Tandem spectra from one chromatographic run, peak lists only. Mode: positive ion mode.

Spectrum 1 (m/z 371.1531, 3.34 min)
161.0586 309
167.0694 999
168.0684 147
175.0731 391
176.0749 145
187.0756 307
188.0746 103
191.0665 208
199.0722 234
206.0689 103
218.0719 105
281.1181 320
289.0838 124
309.1102 239
321.1121 325
322.1159 168
325.1366 147
341.1377 629
353.1349 173
369.1486 105
369.2148 157
371.1501 171

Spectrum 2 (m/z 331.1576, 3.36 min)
105.0312 175
137.0588 354
149.0583 999
151.0740 595
163.0743 204
189.0884 520
195.0808 179
209.0564 125
209.1109 122
213.1113 125
227.0710 122
227.1008 169
253.0855 135
255.1008 366
277.1795 132
285.1102 429
286.1113 113
287.1266 435
288.1242 204
294.1840 128
299.1314 141
313.1387 341

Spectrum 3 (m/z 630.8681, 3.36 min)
133.0836 103
239.1248 57
256.1706 61
261.1327 59
305.1510 74
393.2029 68
403.1277 59
432.2735 61
437.2357 82
438.2423 105
589.5081 57
611.3520 156
619.8687 202
620.3746 110
620.8788 88
622.3401 194
622.8492 116
623.3478 82
628.3282 65
628.3787 346
628.8819 318
630.8594 999

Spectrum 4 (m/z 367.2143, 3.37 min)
91.0514 70
109.0585 92
111.1090 89
113.0560 74
121.0741 70
123.0774 78
182.0883 85
189.0620 92
217.9679 74
225.1081 74
251.1224 466
273.1620 137
289.1216 74
299.1321 85
309.1671 240
310.1682 74
329.2110 78
350.2084 78
352.1018 78
364.2130 78
365.1340 999
365.1900 322

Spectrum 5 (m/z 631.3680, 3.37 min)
111.0436 286
133.0880 242
137.0594 242
177.1131 191
181.0448 204
225.1111 242
328.2126 210
337.1037 235
349.1784 216
437.2439 395
481.2570 407
549.4847 204
611.3649 242
619.8698 490
620.3667 548
620.8685 216
622.3461 643
622.8467 758
627.8759 204
628.3809 999
628.8831 554
629.3876 611

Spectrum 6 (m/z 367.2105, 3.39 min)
83.0893 62
97.1018 70
125.1372 62
131.0912 70
148.0873 56
157.0846 73
171.0469 70
203.0682 59
205.1246 62
209.1361 56
217.0677 67
251.0384 59
251.1244 152
252.1339 65
298.0946 59
306.2193 73
309.1681 194
322.0995 59
325.0865 59
347.1502 79
365.1351 999
365.1957 286

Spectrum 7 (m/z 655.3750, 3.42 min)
133.0861 105
166.0909 44
175.0956 44
177.1156 81
183.1172 50
239.1510 59
350.7302 46
367.2205 44
393.1967 70
569.6455 51
574.3005 44
581.3134 46
600.8530 44
611.3442 46
643.3640 51
644.3709 62
644.8691 70
652.1903 44
652.8645 110
653.3714 99
653.8746 72
655.3774 999

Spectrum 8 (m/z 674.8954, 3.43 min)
133.0846 243
181.0471 113
214.0786 97
343.0995 97
349.1795 183
365.1341 186
403.0958 100
410.2282 100
415.2519 110
437.2372 143
479.2434 120
622.3683 103
663.8949 440
664.3988 386
665.3978 103
666.3742 400
666.8762 220
667.3765 137
667.8748 103
672.4119 999
672.9109 846
673.3625 97

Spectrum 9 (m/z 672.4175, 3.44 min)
133.0848 740
138.0488 382
144.0721 308
309.0648 370
349.1826 604
357.2087 296
393.2065 432
405.4704 296
409.2744 308
481.2566 530
500.8785 296
542.3079 308
565.0615 321
569.2281 296
609.3970 419
637.3369 382
663.8997 999
664.3968 617
664.8824 518
666.3804 567
666.8751 851
669.3757 407

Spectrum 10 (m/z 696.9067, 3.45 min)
133.0844 50
185.0838 52
217.1048 57
283.1670 53
349.1826 60
381.2117 64
437.2306 52
481.2585 57
569.3077 52
654.3395 53
677.3997 55
685.9045 120
686.4141 120
686.9108 58
688.3862 160
688.8871 105
694.4237 599
694.7192 77
694.9252 409
695.0941 83
695.3723 107
696.8992 999

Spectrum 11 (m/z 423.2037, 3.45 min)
103.9520 61
124.0720 67
161.0590 70
163.1041 64
167.0635 61
176.0809 70
181.0810 67
191.0684 58
205.0534 67
223.0933 999
224.0965 307
229.1017 58
235.1296 64
279.1022 58
281.1353 61
301.1368 73
324.1659 58
353.0426 67
362.0839 61
384.1053 67
421.1834 61
421.2250 97

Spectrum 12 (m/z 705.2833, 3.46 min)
109.0586 83
125.0572 83
130.0734 89
133.0864 116
157.0971 86
159.1070 86
167.0943 93
181.0481 999
182.0491 86
199.0538 109
271.0917 142
283.1289 86
325.0956 119
327.2049 93
343.1003 367
344.1102 139
345.1749 106
365.1328 169
381.1652 106
449.2400 112
652.3972 86
696.8923 126

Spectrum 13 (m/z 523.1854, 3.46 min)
111.0734 88
121.0282 67
129.1025 91
133.0848 67
140.0465 96
149.0591 67
151.1026 70
177.1124 117
181.0484 999
182.0527 99
199.0567 108
219.1042 67
221.1391 64
226.0937 64
243.1476 70
265.1644 108
269.0930 85
280.1494 70
313.8260 70
325.0944 155
343.1002 199
508.2159 76

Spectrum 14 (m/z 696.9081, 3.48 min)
133.0839 351
147.0826 120
177.1118 107
305.1602 94
337.1022 167
345.8586 90
349.1813 87
367.2016 104
393.2036 197
419.2329 154
437.2357 301
481.2624 100
655.3765 104
685.9108 114
686.3964 124
688.3927 230
688.8876 94
694.4178 999
694.7151 234
694.9268 247
695.3462 90
695.4077 114

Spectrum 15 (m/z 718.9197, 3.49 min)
123.1149 108
133.0849 223
143.0718 69
181.0462 149
217.1146 105
305.1570 80
343.0974 100
344.1007 69
349.1890 85
379.2151 98
393.2147 92
456.7677 69
569.3215 74
707.9203 195
708.4167 229
708.9330 77
710.3928 110
710.9017 118
716.4354 642
716.9360 431
717.2314 77
718.9135 999

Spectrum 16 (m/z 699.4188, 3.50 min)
113.0581 170
133.0863 362
147.0825 170
161.0640 170
179.1092 192
221.1288 178
222.1440 170
259.1673 192
343.1111 185
375.2070 215
386.1144 192
415.0139 215
471.0138 185
542.2106 200
549.3309 192
624.3985 178
646.8989 192
696.2335 259
696.8960 637
697.2416 999
697.4129 288
697.8934 237

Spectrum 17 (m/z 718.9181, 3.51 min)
133.0840 222
138.0628 83
155.0669 91
181.0468 213
199.0622 148
325.0952 88
343.0997 270
344.1036 142
393.2154 85
417.1469 111
477.2302 102
481.2707 94
525.2885 108
707.9134 270
708.4224 199
708.9208 88
710.3934 199
713.4276 100
716.4352 999
716.9305 626
717.2419 191
718.9133 794

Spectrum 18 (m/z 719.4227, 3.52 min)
133.0845 492
137.0599 231
181.0443 599
199.0973 231
226.1153 246
231.0772 200
233.0795 453
246.1406 200
271.0892 238
293.1822 208
343.1000 584
344.0974 200
393.2073 346
481.2599 254
526.2880 330
679.6404 208
711.4153 246
713.7799 223
716.4362 961
716.9293 438
717.4301 515
719.4123 999

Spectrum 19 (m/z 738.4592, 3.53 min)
99.0450 329
133.0845 999
143.0858 364
177.1102 411
181.0483 435
209.0785 317
263.1586 376
365.0900 341
365.1344 364
393.2135 494
413.9129 306
481.2574 306
525.2931 635
572.8719 306
695.2420 329
707.1981 352
713.0471 317
721.9192 411
729.9347 564
730.4371 470
732.4199 588
736.8676 341

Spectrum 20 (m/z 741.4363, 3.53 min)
97.0646 136
133.0844 163
137.0554 304
153.0566 179
261.1277 228
277.0862 168
305.1540 185
349.1834 190
393.2111 174
413.1689 147
435.2009 141
481.2599 185
525.2883 239
526.2899 179
726.4133 141
730.4437 195
732.9369 369
733.4158 277
738.4491 689
738.9493 999
739.2144 337
739.4534 526

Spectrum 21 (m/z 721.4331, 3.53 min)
119.0915 371
123.0824 320
125.0571 307
133.0868 999
157.1095 307
177.1124 615
253.0584 295
259.7725 333
276.1339 320
309.1870 397
319.2128 295
337.1000 320
365.1443 525
383.1948 307
431.0632 346
467.1814 307
628.2844 295
652.0009 397
691.9747 397
713.9074 448
718.9133 500
719.9095 589

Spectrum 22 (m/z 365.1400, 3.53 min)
91.0590 50
143.1048 46
168.0851 48
171.0416 41
175.1482 45
191.1075 48
193.1185 45
195.0900 45
225.1499 52
226.0756 41
235.1630 45
238.1512 56
243.0979 41
251.1032 52
267.0486 43
275.1932 50
296.0659 43
311.2109 45
330.1351 46
363.1721 77
363.2272 99
365.1348 999

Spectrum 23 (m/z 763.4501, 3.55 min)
133.0850 251
177.1117 189
181.0481 364
183.1146 128
251.1172 151
265.1059 161
311.1269 151
325.0856 137
343.0989 270
388.1487 137
401.1595 256
443.1631 175
461.1548 161
481.2623 185
569.3121 133
673.8120 133
751.9502 194
754.4186 265
760.4645 559
760.9636 866
761.4527 402
763.4398 999

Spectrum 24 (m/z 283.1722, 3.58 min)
97.1017 60
107.0482 999
108.0515 70
109.1000 63
119.0849 70
121.0806 70
133.0642 152
147.0798 65
155.0467 65
161.0950 72
162.9161 55
173.0913 58
189.1258 171
190.1322 58
197.0950 68
201.0896 55
207.1396 60
209.1906 53
211.0736 118
221.0783 53
225.0871 58
263.1980 65

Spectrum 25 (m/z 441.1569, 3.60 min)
123.0413 59
133.0629 59
167.0649 103
169.1202 74
184.9890 59
185.0539 68
185.1161 65
189.0099 62
204.0722 62
211.1014 59
216.9885 65
233.0829 62
247.0723 59
249.0576 65
251.1579 62
291.1228 100
313.1323 59
314.1287 65
339.1201 151
345.2448 62
367.2660 74
441.1508 999

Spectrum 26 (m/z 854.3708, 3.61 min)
145.0617 90
167.0693 256
173.0568 148
190.0600 98
203.0688 113
205.0847 421
207.0595 78
217.0841 392
219.1038 142
223.0938 80
235.0966 176
247.0908 90
265.1056 999
266.1086 207
279.1000 119
291.0956 80
330.1122 90
383.1483 90
401.1552 369
402.1606 148
419.1704 217
441.1507 578

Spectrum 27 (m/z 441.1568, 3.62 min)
128.0688 76
139.0714 70
155.1019 76
155.1154 90
167.0672 73
191.1452 83
198.0032 86
211.0898 70
220.1511 83
231.0892 90
233.0852 70
235.1720 70
297.1648 110
307.6645 80
373.2415 93
389.2733 73
405.2339 73
416.7042 90
420.1814 83
439.2339 96
439.2668 103
441.1521 999

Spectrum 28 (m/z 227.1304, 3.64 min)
100.0467 86
105.0317 105
106.0749 80
107.0505 137
113.9285 76
121.0612 76
123.0830 127
125.0571 162
127.1106 80
135.1151 369
143.9980 76
145.1009 220
149.0578 197
163.1109 999
181.1199 200
186.9590 83
194.1337 76
209.1170 385
209.1602 99
210.1145 127
225.1431 80
227.1264 948

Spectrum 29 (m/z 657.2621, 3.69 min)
107.0475 169
133.0641 114
143.1096 99
149.0601 91
157.0625 99
181.0486 999
182.0543 143
193.1232 152
199.0591 96
209.0900 96
235.0964 120
247.1287 120
297.1456 137
321.1507 108
335.1754 120
339.1571 93
340.1605 96
343.0987 368
344.1033 152
415.1385 96
654.3369 181
654.3806 93

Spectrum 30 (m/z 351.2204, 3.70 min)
105.0689 317
107.0847 177
109.0980 196
141.0927 177
141.1116 196
183.1042 243
217.0998 205
227.2010 215
257.1879 187
264.9151 196
272.0951 177
273.1422 177
288.1622 177
294.0767 196
314.2204 215
326.6799 177
333.1738 177
349.1198 224
349.1620 504
349.2007 999

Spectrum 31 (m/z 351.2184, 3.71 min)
99.0430 191
107.0867 272
129.0572 200
130.9932 200
142.0721 173
149.0638 218
151.1073 191
186.0939 182
207.1396 200
209.0756 182
219.1051 173
221.1168 173
249.1047 191
275.1931 182
305.1032 182
307.1830 263
313.2237 200
329.6691 182
333.1981 200
337.1692 200
348.2658 200
349.1933 999

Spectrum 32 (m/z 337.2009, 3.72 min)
106.0421 295
110.0636 309
111.0461 338
133.0239 295
147.0439 281
150.0680 295
153.0860 338
165.0937 380
177.1191 281
179.1065 338
195.0905 338
223.1644 295
237.0447 281
245.2040 309
248.0796 309
259.1991 281
299.8958 338
301.1853 281
301.2159 338
335.1438 478
335.1808 999
337.1970 970

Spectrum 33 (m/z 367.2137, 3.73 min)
107.0847 68
109.1041 65
117.0865 68
125.0660 65
133.0977 71
156.0769 80
160.0864 65
175.1139 68
193.0796 74
195.0990 210
205.1187 71
207.0995 83
225.1050 102
243.0946 74
249.1454 99
251.0949 71
267.1526 191
312.1234 80
349.2162 71
365.1338 999
365.1903 364
365.2271 136

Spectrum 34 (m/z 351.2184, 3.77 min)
99.0430 120
103.0740 93
105.0902 129
145.0927 107
150.0972 98
151.0731 191
153.0894 226
156.0719 98
173.0928 93
181.1370 93
183.1332 98
197.0754 191
211.1309 155
248.0858 98
275.0756 98
295.2179 142
302.0756 107
307.0858 98
317.2106 124
331.2074 120
333.1862 98
349.1945 999

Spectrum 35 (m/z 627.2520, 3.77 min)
105.0677 136
106.0412 96
121.0640 198
125.0578 164
131.0488 130
133.0832 121
149.0596 124
161.0604 133
163.0750 114
167.0702 260
177.0546 130
177.1104 152
181.0473 241
181.0880 145
191.0686 322
209.0788 999
210.0820 192
263.0913 250
264.0988 102
399.1494 121
417.1532 430
559.0984 99

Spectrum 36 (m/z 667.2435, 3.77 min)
112.0834 89
123.0398 97
177.0859 89
191.0672 89
253.1595 101
268.8938 93
291.1634 93
316.1898 124
350.2126 89
352.2246 167
357.0844 101
363.8827 97
367.1135 89
371.1472 105
438.7248 89
523.3227 93
524.6425 97
535.1042 89
561.3430 97
583.2202 148
641.2825 89
667.2356 999

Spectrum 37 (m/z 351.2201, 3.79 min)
119.0850 126
121.0456 212
123.0796 159
133.0950 126
141.0549 139
165.0905 179
166.0908 126
189.1220 139
193.1570 126
211.1332 132
239.0632 126
292.1516 159
318.1054 146
322.1713 185
324.2194 179
331.2159 159
333.1836 152
349.1951 999

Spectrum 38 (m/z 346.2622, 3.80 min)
106.0400 164
107.0834 164
109.1021 222
151.1099 143
155.1046 235
163.0719 214
193.1551 160
211.1669 999
217.1554 160
233.1908 235
235.2074 252
239.1708 147
251.1966 189
275.1989 399
276.1999 143
293.2091 479
294.2114 441
310.2050 143
310.2385 583
311.2216 898
312.2234 176
327.1731 172

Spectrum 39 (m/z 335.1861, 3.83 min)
113.0580 47
127.0638 52
133.0651 55
155.1047 52
157.0844 47
177.0635 52
184.0842 60
213.0150 57
225.1556 47
237.1457 50
290.0280 55
292.0698 55
333.1632 127
333.1977 85
335.1816 999

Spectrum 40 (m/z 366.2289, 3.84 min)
103.0559 214
107.0847 285
120.0829 190
133.1065 166
181.1237 159
192.0809 166
201.1686 151
212.0297 182
213.0819 159
221.2262 198
241.9924 166
243.0990 151
244.0938 159
245.0982 190
321.1516 166
347.1870 159
364.2042 111
366.2251 999

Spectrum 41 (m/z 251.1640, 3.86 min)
105.0322 392
137.0345 431
189.0866 411
191.0668 451
191.0991 333
220.0863 372
232.1150 411
233.1568 411
234.1487 333
249.1409 999
249.2711 372

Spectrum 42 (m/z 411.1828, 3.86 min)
149.0955 52
157.0846 52
191.1453 52
197.0114 76
203.1276 59
204.9964 64
217.0814 999
218.0850 221
219.0935 52
251.1618 66
256.1260 52
284.2204 52
291.1195 59
307.0373 62
332.1909 54
349.1756 52
356.2235 54
364.1030 59
373.2182 64
394.2159 57
395.2429 64
409.2168 91

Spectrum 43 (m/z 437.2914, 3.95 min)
105.0698 90
107.0497 107
138.0698 99
141.0891 86
167.0736 86
171.1352 95
199.0201 86
212.2382 99
221.0903 90
222.1439 99
256.2437 86
257.0750 99
262.1266 90
277.1789 103
293.2026 90
295.1805 86
335.1790 86
349.2386 99
400.2785 86
405.2712 99
435.2603 350
437.2876 999

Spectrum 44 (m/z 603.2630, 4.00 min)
131.0730 60
149.0639 76
161.0892 60
163.1117 79
175.1114 60
249.1465 103
250.1477 73
260.0738 60
261.1080 257
284.1635 68
326.1914 62
365.1335 999
366.1381 339
367.1352 95
385.1293 65
393.1902 70
400.7521 65
411.1589 60
464.2639 89
475.1652 68
481.7972 68
484.1697 73

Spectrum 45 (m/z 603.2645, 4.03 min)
128.0586 76
131.0866 79
161.0992 72
163.0558 76
181.0488 106
195.1017 76
220.1217 93
236.0816 79
237.1091 86
261.1090 168
281.0751 79
296.2232 76
300.1817 89
365.1347 999
366.1401 168
387.1415 76
393.1586 124
407.2577 76
532.6606 76
558.1542 96
569.3347 86
601.2986 82

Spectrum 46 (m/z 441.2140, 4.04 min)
137.0718 376
149.1003 285
153.0763 324
158.0729 285
161.0564 311
197.0728 285
231.0863 285
238.0346 272
251.1581 454
282.1228 272
290.1671 298
304.1249 272
312.0990 272
313.1105 311
339.1139 298
369.1520 545
387.2216 324
394.9426 298
404.2662 272
425.3013 999
438.2956 428
439.2696 376

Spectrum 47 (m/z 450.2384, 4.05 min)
111.0454 59
143.1072 33
151.0732 40
155.0675 49
181.0477 34
189.1058 35
195.1054 35
227.1269 68
261.1083 45
301.1747 35
309.1631 59
333.1983 38
335.1776 37
389.1822 40
413.2133 40
432.1950 40
433.1474 35
433.2054 999
434.2082 307
435.2116 44
447.2854 57
448.2835 53

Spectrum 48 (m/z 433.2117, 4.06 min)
99.0421 489
111.0421 876
127.0764 856
130.0552 469
134.0395 448
155.0687 999
162.1381 469
195.1406 489
198.0509 469
209.0757 448
217.1126 652
219.0994 489
244.1250 448
261.1087 734
313.1606 550
323.1858 571
340.1806 510
345.1527 672
377.2818 489
389.1762 795
395.2864 469
413.2169 754

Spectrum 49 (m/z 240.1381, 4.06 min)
105.0326 357
106.0362 30
123.0425 37
163.0745 999
164.0774 180

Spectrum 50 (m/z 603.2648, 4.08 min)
105.0332 89
107.0847 86
119.0894 86
167.0675 124
179.0720 82
213.1255 82
242.0884 78
249.0640 82
261.1075 280
262.1138 93
312.0779 82
359.1729 97
363.1779 120
365.1333 999
365.1967 140
366.1396 218
435.1926 82
457.3755 97
473.6539 86
500.9630 89
549.2144 86
551.3037 82

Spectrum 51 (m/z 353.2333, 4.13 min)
130.0756 55
149.0930 55
175.1424 65
181.0783 52
191.0629 57
191.1426 63
216.1021 57
223.1378 63
227.0812 68
227.2010 60
249.1864 57
305.1972 63
307.1963 49
317.2339 57
319.1631 57
351.2107 232
353.2281 999

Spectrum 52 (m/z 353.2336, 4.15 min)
105.0312 24
113.0602 25
115.0518 27
135.0819 27
173.0784 33
177.1272 31
189.0703 25
191.1399 25
196.1446 29
197.1154 31
237.1521 27
246.1141 28
251.1771 28
264.1650 28
275.1339 25
276.0350 28
289.2163 29
291.2282 28
328.2162 28
351.1743 31
351.2134 164
353.2288 999

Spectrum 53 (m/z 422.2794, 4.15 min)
97.1029 74
127.0527 67
133.0814 64
140.0440 64
155.1396 64
171.1014 74
215.1310 67
217.1453 363
245.1357 411
246.1483 106
261.1021 84
345.3744 74
363.1911 74
369.2239 408
370.2277 96
372.2247 67
387.2351 999
388.2357 276
389.2441 164
405.2596 71
419.2417 103
420.2480 100

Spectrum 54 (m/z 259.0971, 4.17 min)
99.0471 449
103.0731 347
112.0857 469
124.9505 449
145.1241 999
149.1320 469
153.0960 428
153.1206 408
167.1355 449
178.0625 510
188.1665 428
195.1379 428
199.1409 387
207.1341 428
218.1060 408
225.1500 449
233.9920 387
239.2356 449
257.2477 918

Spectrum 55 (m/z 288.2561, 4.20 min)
93.0562 94
99.0451 94
106.0647 110
111.0776 86
113.0592 82
150.0632 86
169.1537 82
195.1962 98
199.1127 82
206.1794 82
217.1907 82
222.2187 145
224.2231 86
235.2057 106
250.2146 118
252.2309 999
253.2328 255
268.2708 90
270.1990 102
271.2039 86
273.1659 86
286.2800 235

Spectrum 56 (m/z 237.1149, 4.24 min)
91.0532 102
93.0657 90
96.0896 86
97.0647 78
105.0325 588
109.1011 78
110.1053 82
115.0746 380
117.0921 90
119.0828 82
133.1012 94
135.1141 78
163.0749 999
165.0522 94
177.1641 82
179.1051 90
181.0916 82
191.1040 82
197.0197 78
207.0910 82
212.9542 78
219.1140 98

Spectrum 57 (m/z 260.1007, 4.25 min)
109.0979 144
112.0835 124
156.9077 124
162.0900 176
167.1070 124
180.1030 163
181.9916 163
186.0885 144
189.1604 131
197.0979 144
201.0587 137
244.2057 131
257.3141 144
260.0968 999

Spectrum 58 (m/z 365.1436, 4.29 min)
128.0586 363
135.0749 381
151.1123 472
157.1070 418
161.0690 418
164.0678 381
167.0608 545
171.1014 363
177.0477 381
183.1037 345
207.0825 363
221.1095 254
241.1736 345
243.0946 327
263.1996 363
277.1458 509
282.1060 363
302.0965 381
302.2105 363
347.2130 345
363.1801 999
363.2149 854

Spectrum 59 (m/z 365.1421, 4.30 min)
119.0872 699
151.0561 799
179.1092 733
209.1504 766
219.1082 799
221.1435 633
243.0982 666
252.2021 633
263.1964 699
277.1458 666
299.1389 633
307.1453 833
313.1183 833
331.2342 799
359.2407 633
363.1740 999
363.2083 966

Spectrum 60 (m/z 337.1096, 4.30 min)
95.0808 584
117.0694 292
146.0668 307
147.0560 415
167.1019 307
247.1787 384
251.1959 292
303.1479 338
312.0252 384
317.2232 384
319.1509 246
335.1826 507
335.2151 999

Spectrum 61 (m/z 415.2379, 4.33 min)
93.0670 356
95.0827 406
99.0436 423
125.0939 847
141.1140 508
165.1289 474
167.0711 356
171.0993 880
175.1167 525
189.1079 389
191.1453 406
194.0977 423
197.0756 389
227.1250 999
245.1325 576
330.1460 457
354.2710 389
360.2287 440
379.2430 593
382.6648 389
397.2133 711
408.6995 508

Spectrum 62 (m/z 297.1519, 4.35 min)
83.9141 39
96.0858 39
105.0685 66
107.0485 999
108.0524 100
113.9605 66
133.0648 170
134.0738 43
141.0173 39
185.1271 39
189.0812 41
197.0617 41
232.1242 39
239.1310 43
239.2353 41
257.2443 158
260.1252 41
275.2449 45
276.0854 107
277.2133 75
295.1431 66
295.1954 91

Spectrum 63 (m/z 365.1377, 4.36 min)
108.0539 48
137.0974 48
147.0826 44
185.1542 40
223.1082 50
226.0967 46
227.1832 46
229.0750 42
235.2150 48
237.1035 59
253.0459 50
263.1578 40
268.2067 40
293.1450 46
329.2076 63
347.1822 44
348.2624 52
361.6717 42
363.1735 78
363.2090 201
363.2539 40
365.1350 999

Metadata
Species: Homo sapiens
Instrument: maXis
Preparation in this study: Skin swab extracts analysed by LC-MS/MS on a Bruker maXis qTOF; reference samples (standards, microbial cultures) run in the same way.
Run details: material: skin swab
Title: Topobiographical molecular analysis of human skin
